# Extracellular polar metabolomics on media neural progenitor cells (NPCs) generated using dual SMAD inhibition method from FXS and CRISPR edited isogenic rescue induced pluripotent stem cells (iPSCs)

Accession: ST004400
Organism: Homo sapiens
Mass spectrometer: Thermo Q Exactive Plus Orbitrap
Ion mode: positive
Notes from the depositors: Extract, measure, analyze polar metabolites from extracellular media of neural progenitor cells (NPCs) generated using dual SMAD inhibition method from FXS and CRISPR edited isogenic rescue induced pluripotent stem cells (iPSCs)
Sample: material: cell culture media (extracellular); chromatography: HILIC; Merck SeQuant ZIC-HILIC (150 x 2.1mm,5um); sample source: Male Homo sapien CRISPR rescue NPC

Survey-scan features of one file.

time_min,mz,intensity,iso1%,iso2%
0.17,88.076,4.2e6,-,-
0.17,127.123,3.5e6,-,-
0.27,147.113,1.1e6,-,-
0.39,104.071,1.0e6,-,-
0.41,104.107,5.8e6,-,-
0.41,124.087,3.9e6,-,-
0.41,113.107,1.7e6,-,-
0.41,131.118,9.7e5,-,-
0.43,127.123,3.9e6,-,-
0.63,131.118,1.0e6,-,-
0.72,104.071,1.1e6,-,-
0.75,88.076,4.3e6,-,-
0.82,113.108,1.6e6,-,-
0.84,130.159,1.3e7,9,-
0.84,127.123,4.1e6,-,-
0.84,74.097,2.3e6,-,-
0.84,114.066,1.4e6,-,-
0.84,131.118,1.1e6,-,-
0.87,124.087,3.7e6,-,-
0.87,73.077,7.7e5,-,-
0.92,147.113,1.2e6,-,-
0.96,104.071,1.2e6,-,-
1.01,88.076,4.4e6,-,-
1.01,74.097,2.5e6,-,-
1.04,113.108,1.6e6,-,-
1.06,127.123,4.1e6,-,-
1.16,104.107,5.2e6,-,-
1.20,114.066,8.5e5,-,-
1.28,131.118,1.1e6,-,-
1.28,98.072,6.6e5,-,-
1.32,104.071,1.3e6,-,-
1.54,104.107,5.3e6,-,-
1.54,237.196,1.1e6,-,-
1.61,113.108,1.8e6,-,-
1.64,124.087,4.1e6,-,-
1.64,138.102,6.8e5,-,-
1.66,144.982,7.6e5,-,-
1.66,140.118,7.0e5,-,-
1.66,127.087,6.1e5,-,-
1.73,115.087,6.7e5,-,-
1.81,147.113,9.6e5,-,-
1.88,487.268,2.4e6,28,-
1.93,449.312,4.8e7,28,4
1.93,336.228,5.6e6,18,-
1.93,471.294,4.2e6,28,4
1.93,393.286,2.5e6,23,-
1.93,114.092,2.3e6,8,-
1.93,494.370,1.8e6,31,-
1.93,376.259,1.5e6,24,-
1.95,113.060,9.4e5,-,-
1.97,105.070,6.9e5,-,-
2.00,387.180,4.5e6,26,3
2.00,404.207,1.6e6,24,-
2.00,432.238,8.3e5,28,-
2.12,240.180,6.0e5,-,-
2.14,279.093,1.6e7,20,2
2.19,200.164,8.3e5,11,-
2.21,604.354,6.3e5,33,-
2.21,564.359,6.2e5,29,-
2.21,290.269,6.0e5,19,-
2.21,648.380,5.8e5,33,-
2.24,168.069,1.1e6,-,-
2.24,672.408,1.1e6,61,-
2.24,628.382,1.0e6,61,-
2.24,694.422,9.8e5,58,-
2.24,650.395,9.7e5,62,-
2.24,716.435,8.4e5,76,-
2.24,606.369,8.1e5,63,-
2.24,520.333,7.2e5,26,-
2.24,738.447,7.1e5,64,-
2.24,560.327,6.3e5,27,-
2.26,476.306,7.2e5,-,-
2.26,584.356,6.5e5,60,-
2.29,432.280,9.2e5,-,-
2.29,226.180,6.6e5,15,-
2.36,168.069,1.7e6,-,-
2.38,344.227,1.1e6,-,-
2.41,283.175,1.1e6,12,-
2.41,300.201,8.2e5,14,62
2.43,239.149,2.6e6,9,-
2.43,192.159,1.3e6,8,-
2.45,88.076,4.9e6,-,-
2.45,105.103,3.5e6,-,-
2.45,359.120,1.1e6,18,-
2.48,416.248,8.3e5,-,-
2.50,124.087,3.2e6,-,-
2.50,195.123,2.8e6,8,-
2.50,96.081,1.9e6,-,-
2.50,217.999,1.3e6,-,-
2.50,219.996,8.5e5,-,-
2.50,430.264,5.7e5,17,-
2.52,114.087,3.4e6,6,-
2.52,114.104,1.3e6,-,-
2.52,388.253,1.2e6,-,-
2.52,114.084,9.0e5,-,-
2.52,95.061,8.8e5,-,-
2.52,114.086,8.6e5,-,-
2.52,114.077,7.6e5,-,-
2.52,460.274,7.5e5,-,-
2.52,114.083,6.6e5,-,-
2.52,386.238,6.1e5,-,-
2.55,159.113,4.9e6,9,-
2.55,131.118,3.0e6,8,-
2.55,155.118,2.6e6,12,-
2.55,97.065,9.2e5,-,-
2.57,114.091,5.7e8,0,-
2.57,115.095,3.8e7,3,-
2.57,227.175,9.7e6,13,-
2.57,118.065,3.6e6,9,-
2.57,96.081,2.7e6,8,-
2.60,372.222,1.4e6,21,-
2.60,86.097,7.4e5,-,-
2.60,342.212,7.3e5,-,-
2.60,504.301,6.1e5,-,-
2.62,328.196,1.0e6,15,-
2.62,114.081,7.7e5,-,-
2.62,298.186,5.7e5,-,-
2.64,125.071,2.5e6,10,-
2.64,114.103,7.1e5,-,-
2.67,88.076,5.3e6,-,-
2.67,124.087,3.7e6,-,-
2.67,105.102,3.4e6,-,-
2.67,126.055,1.3e6,-,-
2.67,247.166,5.9e5,-,-
2.69,242.284,1.8e7,16,-
2.71,104.071,1.5e6,7,-
2.81,100.076,9.1e5,-,-
2.83,74.097,2.2e6,-,-
2.83,151.096,1.6e6,6,-
2.90,206.139,8.8e5,13,-
2.98,125.071,2.2e6,-,-
3.05,168.069,2.3e6,-,-
3.05,104.071,1.4e6,-,-
3.05,206.025,1.1e6,-,-
3.05,127.087,6.3e5,-,-
3.14,123.050,5.6e5,-,-
3.19,123.055,1.1e8,0,-
3.19,124.059,6.9e6,3,22
3.19,79.022,1.7e6,-,-
3.19,355.063,1.7e6,23,-
3.19,202.180,9.5e5,12,-
3.19,405.322,7.9e5,26,-
3.19,80.050,6.7e5,-,-
3.21,74.097,2.4e6,-,-
3.21,144.982,1.1e6,-,-
3.21,147.113,9.2e5,-,-
3.24,88.076,4.9e6,-,-
3.24,105.102,3.1e6,-,-
3.24,365.157,7.5e5,22,-
3.24,123.051,7.2e5,-,-
3.24,321.130,7.1e5,16,-
3.24,409.183,6.8e5,-,-
3.31,178.122,4.6e7,12,-
3.31,104.107,3.8e6,-,-
3.31,440.331,2.5e6,14,-
3.31,167.093,1.7e6,7,-
3.31,104.071,1.6e6,-,-
3.31,277.104,6.9e5,-,-
3.31,127.087,6.5e5,-,-
3.33,91.055,8.7e5,-,-
3.36,144.982,3.2e6,5,47
3.38,439.327,9.7e6,-,-
3.43,131.118,3.3e6,-,-
3.43,74.097,2.5e6,-,-
3.43,130.086,9.6e5,-,-
3.45,125.071,2.3e6,-,-
3.47,127.087,6.8e5,-,-
3.47,141.102,6.6e5,12,-
3.50,113.108,1.8e6,-,-
3.57,320.294,5.8e5,-,-
3.64,88.076,5.0e6,-,-
3.64,74.097,2.5e6,-,-
3.64,104.071,1.6e6,-,-
3.64,157.170,6.3e5,11,-
3.67,105.102,3.2e6,-,-
3.67,139.050,8.8e5,8,-
3.67,170.073,7.0e5,-,-
3.67,102.128,5.9e5,-,-
3.69,121.040,1.2e6,6,-
3.69,72.081,9.5e5,-,-
3.71,134.060,3.8e6,7,-
3.71,104.107,3.4e6,-,-
3.74,170.081,1.2e8,9,1
3.74,152.070,2.0e7,8,-
3.74,124.076,8.1e5,10,-
3.76,95.061,7.7e5,-,-
3.83,74.097,2.8e6,-,-
3.86,127.123,3.5e6,7,-
3.86,72.081,1.1e6,-,-
3.86,150.055,9.1e5,-,-
3.86,147.113,8.9e5,-,-
3.86,168.065,6.8e5,15,-
3.93,144.982,1.6e6,-,-
3.93,131.118,1.6e6,-,-
3.95,88.076,5.3e6,-,-
3.95,104.071,1.5e6,-,-
4.00,113.107,2.2e6,-,-
4.07,105.102,3.4e6,-,-
4.10,150.112,3.3e6,7,-
4.17,276.195,7.5e5,-,-
